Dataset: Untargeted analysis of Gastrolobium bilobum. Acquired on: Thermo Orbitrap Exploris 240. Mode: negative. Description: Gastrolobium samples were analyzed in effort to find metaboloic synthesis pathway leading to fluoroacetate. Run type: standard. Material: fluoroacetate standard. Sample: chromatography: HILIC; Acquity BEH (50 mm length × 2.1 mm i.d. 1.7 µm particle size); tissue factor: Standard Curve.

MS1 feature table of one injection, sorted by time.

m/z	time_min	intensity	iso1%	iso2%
102.9488	3.23	7.0e4	-	-
333.9382	3.23	4.2e4	-	-
232.9318	3.23	2.9e4	-	-
191.0198	3.23	2.7e4	-	-
400.8567	3.23	3.3e4	-	-
68.9959	3.23	9.3e4	-	-
190.8883	3.23	3.0e4	-	-
332.9219	3.24	2.8e4	-	-
164.9570	3.24	6.0e4	-	-
401.8524	3.24	3.2e4	-	-
237.8712	3.24	5.4e4	-	-
178.8153	3.24	2.7e4	-	-
514.8215	3.24	2.5e4	-	-
114.9899	3.24	3.2e4	-	-
474.8349	3.25	2.6e4	-	-
82.0285	3.25	2.8e4	-	-
182.9804	3.25	4.9e4	-	-
462.8050	3.25	4.1e4	-	-
398.7943	3.25	2.7e4	-	-
250.8841	3.25	2.6e4	-	-
262.9760	3.25	3.1e4	-	-
396.8932	3.25	2.4e4	-	-
259.9338	3.26	3.2e4	-	-
346.9785	3.26	3.0e4	-	-
232.9445	3.26	5.8e4	-	-
227.0556	3.26	5.5e4	-	-
271.1664	3.26	2.7e4	-	-
203.0753	3.26	2.6e4	-	-
163.9288	3.26	2.6e4	-	-
190.8883	3.26	2.5e4	-	-
224.9088	3.26	2.5e4	-	-
138.9069	3.26	3.1e4	-	-
325.1843	3.26	2.8e4	-	-
79.0176	3.26	3.7e4	-	-
514.8207	3.26	2.6e4	-	-
249.9639	3.26	2.5e4	-	-
378.9184	3.27	7.6e4	-	-
530.8658	3.27	4.1e4	-	-
158.9786	3.27	3.9e4	-	-
162.9780	3.27	2.4e4	-	-
248.8871	3.27	8.5e4	-	-
446.9058	3.27	2.6e4	-	-
164.9280	3.27	2.3e4	-	-
400.8567	3.27	4.0e4	-	-
80.0016	3.28	4.6e4	-	-
293.1765	3.28	2.4e4	-	-
200.9864	3.28	2.9e4	-	-
84.9908	3.28	2.3e4	-	-
182.9846	3.28	1.2e5	-	-
259.9187	3.28	2.3e4	-	-
100.9047	3.28	4.1e4	-	-
144.9918	3.28	2.5e4	-	-
191.9463	3.29	3.5e4	-	-
190.8425	3.29	3.3e4	-	-
142.9818	3.29	3.1e4	-	-
401.8521	3.29	2.9e4	-	-
226.9661	3.29	2.7e4	-	-
146.9234	3.29	2.7e4	-	-
436.8788	3.30	6.1e4	-	-
163.9858	3.30	2.5e4	-	-
232.9321	3.30	2.5e4	-	-
132.8711	3.30	3.2e4	-	-
227.0534	3.30	4.4e4	-	-
135.0425	3.30	4.3e4	-	-
318.8720	3.30	4.2e4	-	-
234.8722	3.30	3.8e4	-	-
322.9139	3.30	3.1e4	-	-
392.8953	3.30	2.9e4	-	-
82.0285	3.30	2.6e4	-	-
462.8782	3.31	9.8e4	-	-
411.8810	3.31	7.6e4	-	-
324.9081	3.31	4.3e4	-	-
68.9957	3.31	8.6e4	-	-
121.0394	3.31	3.7e4	-	-
144.9774	3.31	3.5e4	-	-
293.1761	3.31	2.5e4	-	-
161.8846	3.31	2.4e4	-	-
191.0197	3.31	2.7e4	-	-
194.9244	3.31	2.7e4	-	-
66.0098	3.32	9.6e4	-	-
250.8842	3.32	3.4e4	-	-
400.9094	3.32	3.0e4	-	-
144.9433	3.32	2.9e4	-	-
520.8379	3.32	2.4e4	-	-
118.0160	3.32	2.4e4	-	-
259.9337	3.32	2.4e4	-	-
227.0564	3.32	4.9e4	-	-
384.8619	3.33	1.0e5	-	-
395.8935	3.33	4.1e4	-	-
479.8683	3.33	3.5e4	-	-
80.0016	3.33	3.0e4	-	-
343.8935	3.33	8.5e4	-	-
203.0737	3.33	2.5e4	-	-
200.9863	3.33	2.5e4	-	-
182.9779	3.34	5.2e4	-	-
297.1531	3.34	2.7e4	-	-
520.9101	3.34	2.9e4	-	-
386.8585	3.34	3.9e4	-	-
227.0600	3.35	5.2e4	-	-
134.0347	3.35	3.0e4	-	-
308.9160	3.35	2.6e4	-	-
163.9857	3.35	3.1e4	-	-
82.0285	3.35	2.9e4	-	-
138.9069	3.35	2.7e4	-	-
121.0394	3.35	2.6e4	-	-
210.9693	3.35	2.5e4	-	-
275.9061	3.35	7.9e4	-	-
452.9228	3.35	5.8e4	-	-
178.8151	3.36	2.8e4	-	-
400.9092	3.36	2.7e4	-	-
184.9843	3.36	3.2e4	-	-
79.0176	3.36	3.2e4	-	-
327.9064	3.36	2.6e4	-	-
316.8746	3.36	1.1e5	-	-
163.9288	3.36	3.6e4	-	-
452.8499	3.37	4.5e4	-	-
392.8954	3.37	2.7e4	-	-
520.8368	3.37	2.3e4	-	-
316.9479	3.37	2.5e5	-	-
191.9463	3.37	3.4e4	-	-
236.8704	3.37	2.7e4	-	-
112.9993	3.38	3.9e4	-	-
181.9471	3.38	3.0e4	-	-
271.1663	3.38	2.9e4	-	-
239.8714	3.38	2.8e4	-	-
227.0562	3.38	5.0e4	-	-
479.8686	3.38	4.4e4	-	-
158.9786	3.38	2.3e4	-	-
264.8816	3.38	2.7e4	-	-
236.8306	3.38	2.4e4	-	-
104.9539	3.38	6.0e4	-	-
332.9220	3.39	4.3e4	-	-
191.9320	3.39	2.6e4	-	-
442.8941	3.39	2.5e4	-	-
330.8990	3.39	3.2e4	-	-
103.9765	3.39	2.3e4	-	-
410.8643	3.39	3.6e4	-	-
391.8965	3.39	2.7e4	-	-
68.9958	3.40	7.2e4	-	-
247.9600	3.40	1.1e5	-	-
469.9130	3.40	2.8e4	-	-
384.9354	3.40	1.2e5	-	-
240.9288	3.40	3.6e4	-	-
121.0394	3.40	2.6e4	-	-
332.8695	3.40	2.4e4	-	-
157.8719	3.40	7.6e4	-	-
96.0203	3.40	4.0e4	-	-
82.0285	3.40	3.2e4	-	-
250.8845	3.40	2.6e4	-	-
163.9858	3.41	3.2e4	-	-
395.8932	3.41	2.7e4	-	-
254.9265	3.42	4.3e4	-	-
308.9161	3.42	3.5e4	-	-
68.9957	3.42	8.3e4	-	-
145.0393	3.42	3.4e4	-	-
306.9192	3.42	1.1e5	-	-
350.9285	3.42	3.7e4	-	-
114.9899	3.42	3.7e4	-	-
224.9086	3.42	3.0e4	-	-
163.9288	3.42	2.4e4	-	-
323.9093	3.42	6.3e4	-	-
401.8520	3.42	3.6e4	-	-
203.0745	3.42	2.7e4	-	-
230.9982	3.43	2.5e4	-	-
374.9067	3.43	5.6e4	-	-
264.9344	3.43	4.1e4	-	-
199.0068	3.43	2.5e4	-	-
118.0159	3.43	3.1e4	-	-
162.9780	3.43	2.6e4	-	-
134.0347	3.43	2.4e4	-	-
161.8846	3.43	2.4e4	-	-
159.9863	3.43	2.3e4	-	-
170.9443	3.44	5.4e4	-	-
240.8708	3.44	5.3e4	-	-
68.0016	3.44	1.0e5	-	-
218.9638	3.44	4.5e4	-	-
391.8969	3.44	3.7e4	-	-
229.0015	3.44	2.8e4	-	-
238.9317	3.45	1.1e5	-	-
479.8683	3.45	2.5e4	-	-
210.9692	3.45	4.7e4	-	-
144.9918	3.45	4.1e4	-	-
159.8694	3.45	3.4e4	-	-
442.8942	3.45	3.0e4	-	-
191.9463	3.45	2.4e4	-	-
242.8730	3.45	2.4e4	-	-
174.0020	3.45	5.7e4	-	-
158.8467	3.45	3.1e4	-	-
236.8305	3.45	2.7e4	-	-
286.9508	3.46	3.1e4	-	-
102.9568	3.46	1.7e5	-	-
333.9382	3.46	1.1e5	-	-
157.0118	3.46	4.7e4	-	-
164.8361	3.46	1.2e5	-	-
155.8742	3.46	1.2e5	-	-
312.1723	3.46	2.3e4	-	-
210.9312	3.47	3.7e4	-	-
68.9957	3.47	8.1e4	-	-
172.9579	3.47	5.4e4	-	-
401.8520	3.47	3.2e4	-	-
